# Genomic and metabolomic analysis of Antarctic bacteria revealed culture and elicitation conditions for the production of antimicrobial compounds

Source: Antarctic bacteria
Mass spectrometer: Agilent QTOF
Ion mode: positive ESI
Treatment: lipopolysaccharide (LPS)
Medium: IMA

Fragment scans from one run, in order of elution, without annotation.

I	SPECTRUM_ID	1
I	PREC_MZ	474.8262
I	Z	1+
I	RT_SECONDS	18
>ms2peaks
60.0764; 3
84.9577; 59
90.9774; 10
96.9247; 25
112.9187; 3
140.9142; 100
142.9165; 3
144.9036; 7
154.8957; 2
158.9215; 13
159.1172; 2
226.9118; 2
246.8479; 2
END

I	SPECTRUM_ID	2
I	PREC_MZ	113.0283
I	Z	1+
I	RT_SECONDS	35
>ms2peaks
50.0128; 4
55.9345; 100
57.9342; 27
57.9883; 24
59.9323; 30
62.0137; 43
70.9916; 57
73.0051; 50
86.0098; 47
END

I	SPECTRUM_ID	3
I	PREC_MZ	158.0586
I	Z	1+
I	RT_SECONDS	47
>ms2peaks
50.0056; 5
51.0125; 100
52.0055; 3
52.0173; 5
62.0017; 3
63.0094; 17
65.0268; 4
73.9977; 2
75.0096; 4
76.0165; 11
77.0220; 48
78.0290; 9
89.0193; 7
102.0258; 2
103.0272; 2
END

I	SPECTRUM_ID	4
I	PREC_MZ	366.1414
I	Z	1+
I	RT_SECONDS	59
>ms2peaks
51.0170; 3
53.0341; 3
65.0297; 20
65.0897; 3
77.0281; 45
78.0304; 4
82.0147; 6
90.0259; 3
92.0366; 52
93.0192; 3
102.0203; 9
103.0248; 7
104.0403; 3
105.0559; 3
115.0380; 15
117.0454; 8
118.0483; 8
120.0285; 51
121.0106; 3
121.0317; 3
128.0315; 5
129.0433; 3
130.0124; 6
130.0473; 100
131.0524; 17
132.0676; 8
143.0547; 19
144.0546; 2
146.0016; 5
146.0165; 6
148.0216; 21
155.0468; 3
158.0385; 22
159.0407; 8
160.0500; 3
167.0492; 4
END

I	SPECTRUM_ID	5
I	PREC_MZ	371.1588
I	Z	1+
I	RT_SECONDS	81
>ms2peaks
55.0095; 21
55.0461; 100
67.0474; 16
69.0582; 40
71.0514; 39
77.0250; 34
79.0422; 69
85.0269; 27
89.0267; 32
91.0369; 46
95.0456; 14
95.0706; 43
97.0500; 14
103.0378; 19
108.0243; 49
115.0363; 15
119.0162; 19
120.0262; 42
121.0323; 23
122.0301; 23
128.0452; 18
132.0489; 17
140.0266; 18
144.0570; 22
149.0708; 24
153.0240; 14
164.0701; 31
165.0723; 31
167.0592; 14
169.0658; 55
179.0292; 23
179.0565; 35
182.0527; 32
184.0463; 15
191.0433; 23
211.0554; 43
END

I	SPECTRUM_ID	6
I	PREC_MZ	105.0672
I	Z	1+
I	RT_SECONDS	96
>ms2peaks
50.0143; 100
51.0222; 38
52.0268; 10
53.0380; 3
61.0076; 5
62.0172; 13
74.0147; 13
76.0289; 5
END

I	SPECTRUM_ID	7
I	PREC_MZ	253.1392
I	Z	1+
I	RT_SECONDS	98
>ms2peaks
55.0532; 21
78.0460; 9
79.0493; 27
84.0750; 12
89.0395; 41
94.0632; 18
94.9944; 8
103.0516; 21
105.0331; 26
113.0429; 23
114.0350; 19
115.0524; 100
116.0562; 7
127.0479; 17
128.0591; 6
135.0227; 36
139.0580; 23
141.0625; 17
166.0606; 20
167.0575; 18
180.0817; 17
193.0826; 26
227.0707; 11
END

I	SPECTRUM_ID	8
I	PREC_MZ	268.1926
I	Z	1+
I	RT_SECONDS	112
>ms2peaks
51.0159; 10
65.0316; 17
66.0379; 9
67.0421; 7
77.0297; 68
78.0309; 13
79.0463; 5
80.0410; 40
81.0432; 5
91.0436; 15
92.0435; 7
93.0482; 7
106.0539; 16
107.0523; 11
108.0537; 6
115.0428; 9
117.0463; 16
118.0509; 61
119.0553; 9
127.0369; 5
128.0413; 10
129.0538; 8
130.0459; 8
132.0520; 6
140.0388; 11
141.0492; 5
154.0440; 7
156.0615; 6
166.0448; 14
167.0540; 100
168.0606; 59
169.0674; 11
181.0612; 7
182.0667; 17
183.0611; 5
183.0784; 13
END

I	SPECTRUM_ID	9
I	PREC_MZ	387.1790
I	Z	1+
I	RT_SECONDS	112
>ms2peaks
51.0165; 3
77.0300; 37
78.0347; 3
79.0466; 45
80.0500; 4
91.0441; 6
103.0435; 15
105.0583; 100
106.0611; 9
END

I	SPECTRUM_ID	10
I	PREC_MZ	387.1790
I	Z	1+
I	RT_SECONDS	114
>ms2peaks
51.0173; 6
55.0477; 2
65.0306; 2
77.0309; 42
78.0330; 2
79.0447; 43
80.0503; 3
91.0439; 14
93.0587; 3
103.0426; 19
105.0578; 100
106.0609; 10
115.0380; 2
122.0191; 2
205.0327; 2
END

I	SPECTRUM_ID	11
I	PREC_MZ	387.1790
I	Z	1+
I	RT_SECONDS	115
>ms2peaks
77.0296; 42
79.0449; 42
80.0486; 4
91.0435; 7
92.0487; 3
93.0556; 2
103.0418; 18
104.0455; 4
105.0581; 100
106.0612; 5
END

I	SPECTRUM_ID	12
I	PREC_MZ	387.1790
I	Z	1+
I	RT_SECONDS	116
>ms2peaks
51.0164; 5
53.0324; 2
69.0247; 3
77.0302; 56
78.0338; 6
79.0455; 42
80.0480; 3
91.0447; 15
93.0605; 2
103.0430; 19
105.0588; 100
106.0611; 12
END
